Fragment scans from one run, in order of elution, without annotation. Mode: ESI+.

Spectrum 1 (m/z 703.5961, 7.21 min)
266.284:7 313.274:48 314.278:44 339.289:94 340.293:100 364.261:71 365.265:63 390.277:29 391.280:30 462.298:9 463.302:13 561.524:10 562.527:84 685.536:16

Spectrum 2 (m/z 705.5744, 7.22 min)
314.277:32 315.281:26 339.288:46 340.293:87 341.296:88 342.298:39 364.260:22 365.265:37 366.268:43 367.270:20 392.283:16 562.524:19 563.531:16 564.534:100

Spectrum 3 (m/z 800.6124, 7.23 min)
184.073:10 264.268:2 339.288:21 601.569:2 602.578:5 603.535:21 619.586:3 620.591:7 621.547:6 638.608:3 740.490:7 757.511:2 782.642:26 800.617:100

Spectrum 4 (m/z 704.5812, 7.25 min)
313.272:24 314.277:25 315.280:16 339.289:61 340.293:100 341.296:68 364.261:34 365.265:49 366.267:28 391.279:16 392.284:13 562.528:10 563.533:98 686.529:12

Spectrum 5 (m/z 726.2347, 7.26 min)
292.301:21 335.254:46 337.273:44 339.285:63 339.305:25 388.265:70 390.273:12 392.294:12 563.513:20 585.489:15 585.516:100 682.469:27 683.485:16 721.584:17

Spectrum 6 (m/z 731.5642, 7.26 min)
184.073:6 339.288:10 340.293:20 341.295:18 342.297:8 390.275:4 391.279:9 392.281:12 393.282:5 588.541:3 589.544:3 590.547:13 713.554:2 731.570:100

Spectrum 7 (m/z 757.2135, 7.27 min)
184.072:6 264.267:62 265.267:10 558.546:7 558.569:19 559.569:12 574.556:7 576.571:79 577.572:38 588.522:9 594.575:23 595.585:12 738.627:100 739.627:76

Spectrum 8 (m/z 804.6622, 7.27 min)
184.073:12 417.331:3 619.567:2 703.546:3 746.602:100 804.652:23

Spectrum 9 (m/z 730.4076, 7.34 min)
293.303:4 339.289:73 340.293:100 341.296:62 390.277:42 391.280:63 392.283:38 463.301:9 464.306:8 587.537:8 588.542:15 589.546:66 712.552:10 728.235:4

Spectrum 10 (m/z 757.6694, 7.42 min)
264.268:16 265.271:12 558.560:2 559.562:12 576.567:8 577.573:41 595.583:6 739.626:100

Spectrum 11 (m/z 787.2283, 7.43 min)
124.999:3 184.073:100 185.074:9 186.076:2 588.565:4 606.577:5 768.633:10 769.655:10 784.586:4

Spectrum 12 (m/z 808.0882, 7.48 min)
262.253:4 264.268:13 610.590:12 628.602:42 646.610:7 790.654:100 808.094:3

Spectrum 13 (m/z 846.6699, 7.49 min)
184.073:10 661.612:92 788.616:100

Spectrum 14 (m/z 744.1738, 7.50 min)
184.074:32 339.297:6 353.294:5 354.313:11 575.547:6 588.539:5 603.532:100 605.553:6

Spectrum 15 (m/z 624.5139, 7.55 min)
327.249:10 353.267:39 379.280:14 381.296:15 381.316:4 407.314:6 519.433:16 547.475:11 576.572:3 606.587:22 606.613:5 607.377:4 607.485:4 624.518:100

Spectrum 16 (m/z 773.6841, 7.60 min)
184.073:100 631.567:6 632.569:78 755.644:7 771.175:3

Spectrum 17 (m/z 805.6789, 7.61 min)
143.155:8 184.072:56 392.291:51 393.296:34 413.301:90 414.308:100 536.319:6 537.316:9 606.553:4 643.628:5 663.564:5 664.575:53 747.609:14 787.580:6

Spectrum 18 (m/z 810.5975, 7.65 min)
146.982:1 184.072:2 284.294:1 605.548:2 612.603:1 627.532:7 629.604:1 630.616:15 648.629:22 669.580:1 751.523:13 792.663:6 810.602:100

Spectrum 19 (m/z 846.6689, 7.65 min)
184.073:9 661.613:65 788.617:100

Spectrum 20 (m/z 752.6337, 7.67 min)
164.008:3 250.253:2 264.268:12 307.305:3 361.274:9 389.301:3 392.293:7 572.580:6 574.584:2 589.555:4 590.587:5 611.533:7 709.514:25 752.635:100

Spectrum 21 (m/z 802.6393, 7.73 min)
184.073:13 264.268:6 265.272:6 339.289:4 341.304:4 602.584:4 603.589:7 604.594:20 605.548:11 621.598:8 622.604:25 640.619:7 784.655:82 802.641:100

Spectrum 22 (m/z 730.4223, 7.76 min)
135.117:3 247.243:4 265.254:7 294.317:10 307.301:16 308.296:4 339.290:87 392.293:100 462.299:23 466.331:7 571.545:4 589.556:75 712.565:15 728.245:5

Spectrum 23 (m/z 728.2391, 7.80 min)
292.296:3 339.261:2 339.288:100 339.323:2 390.274:53 462.285:6 462.313:3 587.523:21 587.547:7

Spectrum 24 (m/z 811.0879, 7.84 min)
252.268:2 264.269:29 282.278:4 600.604:3 612.606:17 614.620:3 630.618:53 631.618:4 648.629:8 792.670:100 793.672:11

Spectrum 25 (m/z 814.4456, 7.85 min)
86.098:2 125.000:6 184.073:100 185.075:32 652.623:3 795.670:2 796.676:17 812.083:10

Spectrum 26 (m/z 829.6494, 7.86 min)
184.072:16 264.265:7 630.610:10 631.614:22 632.620:15 647.613:8 648.622:12 649.627:42 666.635:9 667.639:43 769.525:14 794.680:41 811.674:100 812.690:28

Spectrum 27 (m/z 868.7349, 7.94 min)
59.063:3 184.073:1 264.267:3 612.605:3 630.616:13 648.627:2 792.670:31 810.681:10 865.959:1 868.731:100

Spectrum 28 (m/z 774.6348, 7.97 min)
184.073:18 633.580:100

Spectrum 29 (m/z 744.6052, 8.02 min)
184.072:5 308.331:3 321.316:4 339.289:100 353.305:28 355.320:2 367.320:8 378.276:3 392.290:13 406.307:56 462.303:6 476.310:2 603.564:61 726.583:6

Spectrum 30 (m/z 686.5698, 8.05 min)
221.082:22 281.051:17 341.018:42 341.303:88 342.021:13 343.017:51 355.073:28 357.068:42 391.283:15 429.087:32 430.089:45 431.088:91 669.555:18 686.570:100

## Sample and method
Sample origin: Mus musculus
Time: 24 weeks of age
Strain: C57BL/6
Treatment: control diet
Material: sciatic nerve
Data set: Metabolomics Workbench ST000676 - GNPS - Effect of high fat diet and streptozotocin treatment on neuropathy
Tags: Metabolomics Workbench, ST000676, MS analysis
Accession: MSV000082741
